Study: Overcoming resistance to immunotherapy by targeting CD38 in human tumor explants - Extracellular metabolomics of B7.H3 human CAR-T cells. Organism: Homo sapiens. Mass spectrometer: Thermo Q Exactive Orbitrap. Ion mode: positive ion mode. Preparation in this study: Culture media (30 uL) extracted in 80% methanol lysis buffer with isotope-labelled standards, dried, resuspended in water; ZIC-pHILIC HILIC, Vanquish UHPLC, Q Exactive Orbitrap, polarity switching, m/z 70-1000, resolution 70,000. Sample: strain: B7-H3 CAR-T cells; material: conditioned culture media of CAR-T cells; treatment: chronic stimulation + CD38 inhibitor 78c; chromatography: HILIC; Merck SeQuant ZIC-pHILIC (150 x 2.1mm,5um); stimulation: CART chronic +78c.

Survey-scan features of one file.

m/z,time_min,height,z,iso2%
118.086,9.66,5.7e6,-,-
144.066,9.68,9.5e6,1,-
180.087,9.68,7.0e6,1,-
114.091,9.68,4.5e6,1,-
162.076,9.70,5.1e7,1,1
165.088,9.72,8.2e6,-,-
118.061,9.74,1.4e7,1,-
76.039,9.74,1.3e7,1,-
175.072,9.74,7.9e6,1,-
125.071,9.74,4.0e6,1,-
106.050,9.76,8.6e7,1,1
212.095,9.76,5.4e7,1,4
88.039,9.76,6.0e6,1,-
247.140,9.78,1.4e7,1,-
242.077,9.80,6.8e7,1,1
291.119,9.80,5.4e6,1,-
84.044,9.82,2.2e7,1,-
164.074,9.82,5.2e6,1,-
102.055,9.86,2.3e7,1,-
262.051,9.86,6.8e6,1,5
136.064,9.86,4.5e6,-,-
148.061,9.87,5.5e8,1,1
184.074,9.87,1.7e8,1,1
84.044,9.87,2.7e7,1,-
154.074,9.87,1.4e7,-,-
131.053,9.87,9.6e6,1,-
113.071,9.87,5.0e6,1,-
176.103,9.91,9.9e7,1,1
159.077,9.91,8.0e7,1,1
198.085,9.91,9.0e6,1,-
409.193,9.91,4.6e6,1,-
118.086,10.01,4.8e6,-,-
166.071,10.03,1.6e7,-,-
134.045,10.07,6.3e7,1,1
88.039,10.07,9.6e6,1,-
220.082,10.07,9.1e6,1,-
199.044,10.07,8.3e6,1,-
116.034,10.07,4.3e6,-,-
166.071,10.14,1.7e8,-,-
277.151,10.16,2.8e7,1,-
118.086,10.16,6.2e6,-,-
156.077,10.20,4.1e7,-,-
310.113,10.22,8.9e6,1,3
120.066,10.22,7.1e6,-,-
120.066,10.28,8.6e6,1,-
166.071,10.30,2.5e8,1,1
276.119,10.30,2.8e7,1,2
118.086,10.32,5.5e6,-,-
309.129,10.32,3.9e6,-,-
205.082,10.36,4.2e6,1,-
176.067,10.37,4.2e6,-,-
230.066,10.45,1.2e7,1,1
275.087,10.49,3.9e6,1,-
263.013,10.55,1.9e7,1,9
241.031,10.59,3.4e8,1,9
337.172,10.59,1.1e7,1,-
249.045,10.59,7.4e6,-,-
235.093,10.59,4.4e6,1,-
260.076,10.64,4.4e6,1,-
416.861,10.76,6.4e6,1,2
247.140,10.78,2.3e7,1,1
128.034,10.78,1.5e7,1,-
172.024,10.80,4.4e6,1,-
147.077,10.89,1.3e7,1,-
309.129,10.89,5.4e6,1,-
212.095,10.95,3.4e7,1,4
319.161,11.05,1.4e7,1,2
337.172,11.07,7.6e8,1,2
441.145,11.07,9.6e6,1,2
335.156,11.11,5.5e6,1,95
132.102,11.20,8.3e6,-,-
175.144,11.22,2.6e7,1,-
118.086,11.22,4.2e6,-,-
128.071,11.22,4.0e6,-,-
112.087,11.24,6.6e6,1,-
291.130,11.28,4.5e6,1,-
203.150,11.34,9.1e7,1,-
233.124,11.34,2.4e7,1,1
156.077,11.45,6.5e6,1,-
130.098,11.45,4.7e6,1,-
430.099,11.47,6.1e6,1,8
277.103,11.51,7.4e6,1,2
370.074,11.57,6.4e6,1,8
177.087,11.59,8.4e6,1,-
156.077,11.59,6.3e6,-,-
442.147,11.59,6.3e6,1,3
304.161,11.63,1.4e7,1,1
205.155,11.71,6.2e6,1,-
309.166,11.76,2.2e7,1,2
189.160,12.14,1.3e7,1,-
134.101,12.45,4.1e6,1,-
116.071,12.49,7.8e7,1,1
133.097,12.51,7.4e7,-,-
115.087,12.51,2.4e7,1,-
101.071,12.77,9.7e6,-,-
161.129,12.81,2.6e7,1,-
101.071,12.85,1.0e7,-,-
247.140,13.22,7.0e6,1,1
177.087,13.28,1.9e7,1,1
132.102,13.28,6.5e6,-,-
156.077,13.28,5.4e6,1,-
155.127,13.38,5.5e6,-,-
129.102,13.38,5.1e6,-,-
131.090,13.42,8.4e6,-,-
155.127,13.48,1.2e7,-,-
212.095,13.50,2.1e7,1,4
84.081,13.50,1.4e7,1,-
147.113,13.52,3.5e8,1,-
130.086,13.52,1.9e8,1,-
148.116,13.52,2.5e7,1,-
129.102,13.52,1.0e7,1,-
358.201,13.52,4.9e6,1,4
137.104,13.57,7.2e6,-,-
131.090,13.63,8.6e6,-,-
128.071,13.71,4.5e6,-,-
130.098,13.86,1.1e7,-,-
175.111,13.98,1.2e7,-,-
175.108,14.00,5.2e6,-,-
523.343,14.02,7.2e6,1,-
175.119,14.04,1.8e9,1,-
349.231,14.04,3.9e7,-,-
130.098,14.04,1.8e7,-,-
219.109,14.04,8.8e6,1,-
197.101,14.04,6.8e6,-,-
158.093,14.08,1.9e7,1,-
185.127,14.08,1.6e7,-,-
175.112,14.08,1.3e7,-,-
116.071,14.08,1.3e7,1,-
70.065,14.08,4.1e6,1,-
176.116,14.09,2.4e7,1,-
350.235,14.09,5.1e6,-,-
386.207,14.09,4.9e6,-,-
175.126,14.11,8.0e6,-,-
127.098,14.15,5.7e6,1,-
116.071,14.19,9.0e6,-,-
371.212,14.19,5.9e6,-,-
158.093,14.33,6.4e6,-,-
189.135,14.48,2.9e7,1,1
118.086,14.54,4.6e6,-,-
118.086,15.09,5.1e6,-,-
156.077,15.09,4.8e6,1,-
156.077,15.84,4.4e6,-,-
156.077,16.11,4.3e6,-,-
132.102,16.13,8.1e6,-,-
118.086,16.15,5.0e6,-,-
156.077,16.75,4.0e6,-,-
165.087,17.16,1.3e7,-,-
165.087,17.40,3.5e7,1,-
130.958,17.61,4.0e6,-,-
128.948,17.63,4.5e6,-,-
548.866,17.67,8.4e6,-,-
380.900,17.67,7.4e6,1,-
526.884,17.67,7.4e6,-,-
128.954,17.69,7.6e8,1,1
234.918,17.69,2.4e8,-,-
318.900,17.69,3.0e7,1,2
424.864,17.69,2.9e7,-,-
402.882,17.69,2.8e7,-,-
486.865,17.69,1.7e7,-,-
570.847,17.69,1.6e7,-,-
252.928,17.69,1.4e7,-,-
654.830,17.69,1.2e7,-,-
296.918,17.69,1.2e7,-,-
464.883,17.69,1.1e7,1,-
632.847,17.69,9.9e6,-,-
716.830,17.69,8.0e6,1,-
884.794,17.69,5.1e6,1,-
274.910,17.77,2.3e8,1,-
340.882,17.77,1.4e8,1,2
380.874,17.77,9.6e7,1,2
168.946,17.77,8.2e7,-,-
446.846,17.77,6.8e7,1,3
486.839,17.77,3.8e7,1,3
552.811,17.77,3.4e7,1,-
208.939,17.77,1.8e7,-,-
508.847,17.77,1.7e7,-,-
530.829,17.77,1.4e7,-,-
592.829,17.77,1.4e7,1,-
614.811,17.77,1.3e7,1,-
676.811,17.77,1.3e7,-,-
314.903,17.77,1.3e7,1,-
358.893,17.77,1.3e7,-,-
636.793,17.77,1.3e7,-,-
592.803,17.77,1.2e7,-,-
698.793,17.77,1.1e7,-,-
658.775,17.77,1.1e7,-,-
738.812,17.77,8.6e6,1,-
822.794,17.77,7.5e6,-,-
420.867,17.77,7.4e6,1,5
782.776,17.77,6.9e6,-,-
720.775,17.77,6.5e6,1,-
800.812,17.77,6.4e6,1,5
235.921,17.77,6.1e6,-,-
906.777,17.77,5.9e6,1,-
128.958,17.77,5.9e6,-,-
804.758,17.77,5.6e6,1,-
764.738,17.77,5.5e6,-,-
760.793,17.77,5.4e6,1,-
354.895,17.77,4.3e6,-,-
212.936,17.77,4.3e6,-,-
398.885,17.77,4.1e6,-,-
128.949,17.78,6.0e6,-,-
130.958,17.88,4.2e6,-,-
78.956,18.03,4.8e6,-,-
160.901,18.03,4.0e6,-,-
356.856,18.07,2.0e7,1,6
396.849,18.07,1.2e7,1,6
462.821,18.07,7.5e6,1,8
334.874,18.07,5.7e6,-,-
418.857,18.07,3.9e6,1,6
290.884,18.09,3.4e7,1,7
250.892,18.11,4.2e7,1,7
184.920,18.11,1.8e7,-,-
144.928,18.13,1.4e8,1,8
412.823,18.13,5.6e6,1,15
306.858,18.15,1.5e7,1,16
372.830,18.15,8.3e6,1,14
266.866,18.17,1.9e7,1,16
78.956,18.17,9.7e6,-,-
160.902,18.19,5.3e7,1,15
200.894,18.19,8.1e6,-,-
322.832,18.19,5.7e6,1,22
160.902,18.24,5.5e7,-,-
282.840,18.24,7.9e6,1,22
94.930,18.26,6.6e6,-,-
176.875,18.30,1.2e7,1,22
144.928,18.56,8.3e6,-,-
175.119,18.70,5.4e6,-,-
343.145,19.26,2.1e7,2,-
212.095,19.44,1.5e7,1,-
175.119,19.46,7.7e6,1,-
118.086,19.58,5.7e6,1,-
186.222,19.58,5.5e6,1,-
124.087,19.80,3.9e6,-,-
132.102,19.92,5.6e6,-,-
